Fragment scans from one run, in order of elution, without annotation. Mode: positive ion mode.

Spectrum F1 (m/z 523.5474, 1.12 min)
       mz Abundance
 300.0916       100
 282.0531        83
 205.0535        76
 504.2463        54
 222.9906        50
 225.0845        44
 496.5861        33
 221.1161        25
 512.8619        11
 151.0729         5
 339.9816         4

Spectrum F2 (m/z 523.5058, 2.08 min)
       mz Abundance
 300.0856       100
 282.1335        79
 299.1469        58
 354.0565        57
 499.8965        50
 280.0417         5
 255.0938         2

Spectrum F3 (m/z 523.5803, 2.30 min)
       mz Abundance
 485.9593       100
 299.1583        75
 270.2097        75
 463.9281        48
 322.8656        42
 469.9285        41
 212.9641        39
 268.1155        33
 265.1473        27
 297.0550        25
 280.1348        23
 505.0524        13
 484.9911         9
 282.2358         6
 353.9233         6
 326.0110         3

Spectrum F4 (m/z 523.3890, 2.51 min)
       mz Abundance
 280.1459       100
 454.1780        43
 338.0529        43
 504.8358        40
 353.0215        38
 503.9598        37
 299.1351        29
 449.8029        26
 286.1149        26
 299.9907        24
 234.1152        20
 365.3658        20
 505.7392        16
 492.9589        15
 223.0835        15
 210.9886        11

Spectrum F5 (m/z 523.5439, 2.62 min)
       mz Abundance
 151.9374       100
 297.0532        95
 485.0843        85
 457.0847        83
 151.1511        76
 504.0218        65
 350.3450        44
 367.9909        43
 164.9902        42
 282.1408        37
 269.1774        36
 491.8037        17
 470.1103        11
 272.8229         5

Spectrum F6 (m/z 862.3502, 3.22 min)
       mz Abundance
 600.8788       100
 601.8559        35
 601.0719        11
 602.8574         7
 599.9349         4
 860.0006         4

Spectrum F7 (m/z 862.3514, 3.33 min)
       mz Abundance
 633.7731       100
 565.8346        59
 817.0098        57
 785.5261        54
 607.3027        50
 843.9509        50
 480.8030        48
 768.7719        43
 843.1787        40
 816.4598        39
 563.8344        39
 503.8029        33
 765.8659        29
 789.0220        28
 690.7717        28
 475.8975        26
 581.9601        22
 815.0275        22

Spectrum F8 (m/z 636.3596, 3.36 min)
       mz Abundance
 617.1981       100
 386.8658        46
 383.9594        40
 573.6874        38
 336.0219        37
 576.1440        34
 536.4907        31
 387.9789        30
 376.8220        29
 593.0542        29
 373.9905        28
 237.9595        27
 364.9245        24
 600.8253        18
 601.8654        17
 478.8653        16
 576.3470        15
 311.8972        15

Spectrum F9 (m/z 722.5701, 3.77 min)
       mz Abundance
 703.0480       100
 399.9713        51
 576.2372        50
 466.8354        47
 577.3968        46
 374.0219        45
 438.0219        44
 659.2504        38
 675.0988        36
 350.7700        32
 686.7115        32
 658.0855        28
 344.8656        28
 469.9063        26
 674.8653        25
 268.8656        24
 703.9611        22
 704.9939        22

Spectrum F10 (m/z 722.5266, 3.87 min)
       mz Abundance
 576.2381       100
 577.3130        34
 414.1663        24
 643.1479        10
 415.0957         8
 669.1720         7
 703.1729         7
 704.3668         6
 587.1783         6
 488.0841         6
 658.1293         5
 574.9597         5
 667.1467         4
 381.9905         4
 688.1471         4
 395.9282         4
 442.7734         4
 586.0217         4

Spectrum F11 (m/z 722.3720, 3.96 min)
       mz Abundance
 720.3130       100
 659.2786        41
 576.2222        32
 720.4880        31
 575.2406        28
 574.1793        16
 660.1027        15
 412.1376        14
 577.3129        11
 414.1565        10
 324.1819         8
 686.1143         7
 501.1469         6
 659.8672         6
 376.8966         5
 703.0226         5
 662.3673         5
 394.0576         4

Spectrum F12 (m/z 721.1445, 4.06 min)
       mz Abundance
 704.4243       100
 574.2399        99
 412.1241        68
 575.2546        60
 705.3561        45
 576.2498        38
 413.1762        20
 577.3129        10
 414.1224        10
 703.1017        10
 541.9538         8
 402.8372         8
 394.1707         7
 396.1135         6
 453.9324         6
 576.4789         6
 387.9478         6
 703.3734         4

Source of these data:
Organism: Fungi
Instrument: amaZon X
Preparation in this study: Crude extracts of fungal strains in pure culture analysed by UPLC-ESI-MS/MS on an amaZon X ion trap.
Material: crude extract of pure fungal culture
Setting: root endosphere isolate
Method: UPLC-ESI-MS/MS, amaZon X
Study: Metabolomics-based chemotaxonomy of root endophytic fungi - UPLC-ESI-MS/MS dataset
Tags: Endophytes, Fungi
Repository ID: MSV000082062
